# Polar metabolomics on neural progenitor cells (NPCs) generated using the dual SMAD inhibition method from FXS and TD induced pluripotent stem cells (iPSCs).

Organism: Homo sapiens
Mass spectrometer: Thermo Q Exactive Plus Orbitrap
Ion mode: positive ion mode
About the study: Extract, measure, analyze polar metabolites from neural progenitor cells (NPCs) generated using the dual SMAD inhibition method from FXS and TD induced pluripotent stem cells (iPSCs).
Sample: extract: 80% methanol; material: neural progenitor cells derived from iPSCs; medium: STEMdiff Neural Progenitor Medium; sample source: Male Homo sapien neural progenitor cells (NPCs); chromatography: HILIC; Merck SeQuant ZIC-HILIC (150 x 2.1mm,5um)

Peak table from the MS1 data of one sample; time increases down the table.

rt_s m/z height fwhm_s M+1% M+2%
578 105.045 5.0e4 16 - -
580 134.027 6.8e5 13 - -
580 267.064 4.5e5 11 - -
580 385.127 3.0e5 10 - -
580 278.994 2.9e5 11 - -
580 262.139 2.2e5 14 - -
580 320.021 2.0e5 14 - -
580 304.161 1.7e5 11 - -
580 367.117 1.3e5 9 - -
580 280.990 1.2e5 14 - -
580 224.073 1.1e5 13 - -
580 306.095 1.1e5 21 - -
580 171.005 9.3e4 11 - -
580 267.038 8.8e4 9 - -
581 358.876 2.5e5 17 - -
581 341.054 1.1e5 9 - -
581 378.967 9.1e4 10 - -
581 322.016 8.9e4 9 - -
581 474.948 7.6e4 9 - -
581 440.997 7.0e4 7 - -
581 214.253 6.3e4 30 - -
581 90.018 6.1e4 13 - -
581 190.050 5.1e4 27 - -
581 99.067 5.0e4 11 - -
582 376.971 1.7e5 14 - -
582 436.866 9.2e4 23 - -
582 261.037 8.7e4 18 - -
582 261.031 7.6e4 10 - -
582 398.953 6.6e4 9 - -
582 377.229 6.0e4 158 - -
582 146.154 5.7e4 10 - -
582 205.086 5.3e4 18 - -
582 188.129 4.8e4 13 - -
584 389.132 5.8e5 11 - -
584 256.928 3.9e5 23 - -
584 112.051 3.4e5 13 - -
584 250.086 1.6e5 164 - -
584 380.858 1.4e5 10 - -
584 274.092 1.2e5 11 - -
584 469.049 8.8e4 7 - -
